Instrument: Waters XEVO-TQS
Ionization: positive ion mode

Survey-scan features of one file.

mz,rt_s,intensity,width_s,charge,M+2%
298.020,206,1.3e8,16,-,-
297.956,206,1.3e8,16,-,-
297.892,206,1.3e8,16,-,-
297.828,206,1.3e8,16,-,-
297.764,206,1.3e8,16,-,-
297.700,206,1.3e8,16,-,-
297.636,206,1.3e8,16,-,-
297.572,206,1.3e8,16,-,-
139.479,206,1.3e8,28,-,-
139.543,206,1.3e8,35,-,-
297.508,206,1.3e8,16,-,-
256.609,206,1.3e8,16,-,-
180.890,206,1.3e8,22,-,-
180.954,206,1.3e8,22,-,-
257.121,206,1.3e8,13,-,-
180.826,206,1.3e8,22,-,-
298.084,206,1.3e8,16,-,-
181.082,206,1.3e8,22,-,-
297.444,206,1.3e8,16,-,-
181.018,206,1.3e8,22,-,-
180.762,206,1.3e8,22,-,-
180.698,206,1.3e8,22,-,-
180.634,206,1.3e8,19,-,-
181.146,206,1.2e8,22,-,-
139.415,206,1.2e8,22,-,-
256.353,206,1.2e8,13,-,-
297.380,206,1.2e8,13,-,-
140.311,206,1.2e8,19,-,-
180.570,206,1.2e8,22,-,-
414.893,206,1.2e8,13,-,-
298.148,206,1.1e8,13,-,-
257.185,206,1.1e8,13,-,-
181.211,206,9.7e7,22,-,-
180.506,206,9.3e7,22,-,-
298.212,206,7.7e7,13,-,-
180.442,206,6.6e7,19,-,-
338.855,206,6.4e7,13,-,-
297.316,206,6.3e7,16,-,-
181.275,206,6.2e7,19,-,-
338.727,206,6.2e7,13,-,-
374.634,206,5.8e7,13,-,-
338.791,206,5.8e7,13,-,-
374.826,206,5.7e7,13,-,-
256.289,206,5.6e7,13,-,-
374.762,206,5.5e7,13,-,-
338.599,206,5.5e7,13,-,-
338.919,206,5.4e7,13,-,-
374.698,206,5.4e7,13,-,-
338.471,206,5.4e7,13,-,-
374.890,206,5.4e7,13,-,-
157.849,206,5.4e7,22,-,-
338.535,206,5.3e7,13,-,-
157.977,206,5.3e7,22,-,-
374.442,206,5.3e7,13,-,-
374.570,206,5.2e7,13,-,-
157.721,206,5.1e7,22,-,-
338.983,206,5.1e7,13,-,-
158.041,206,5.0e7,22,-,-
339.047,206,5.0e7,13,-,-
157.657,206,4.9e7,22,-,-
157.913,206,4.9e7,22,-,-
158.105,206,4.8e7,22,-,-
374.506,206,4.6e7,13,-,-
157.785,206,4.5e7,22,-,-
338.407,206,4.5e7,13,-,-
374.954,206,4.5e7,13,-,-
375.018,206,4.5e7,13,-,-
157.593,206,4.5e7,22,-,-
374.314,206,4.4e7,13,-,-
158.169,206,4.3e7,22,-,-
97.940,206,4.1e7,19,-,-
532.663,206,4.1e7,13,-,-
98.068,206,4.0e7,19,-,-
338.343,206,4.0e7,13,-,-
532.599,206,3.9e7,13,-,-
98.004,206,3.9e7,19,-,-
157.529,206,3.8e7,19,-,-
532.727,206,3.8e7,9,-,-
97.876,206,3.7e7,19,-,-
532.471,206,3.7e7,13,-,-
97.812,206,3.6e7,19,-,-
532.407,206,3.6e7,13,-,-
339.111,206,3.5e7,13,-,-
97.748,206,3.5e7,19,-,-
140.375,206,3.4e7,16,-,-
140.887,206,3.4e7,22,-,-
140.951,206,3.4e7,16,-,-
532.791,206,3.4e7,13,-,-
98.132,206,3.3e7,19,-,-
141.015,206,3.3e7,16,-,-
532.343,206,3.3e7,13,-,-
532.535,206,3.3e7,13,-,-
97.684,206,3.2e7,19,-,-
181.339,206,3.2e7,22,-,-
374.250,206,3.2e7,13,-,-
140.759,206,3.1e7,25,-,-
532.855,206,3.0e7,13,-,-
140.823,206,3.0e7,19,-,-
532.215,206,2.9e7,13,-,-
141.143,206,2.9e7,22,-,-
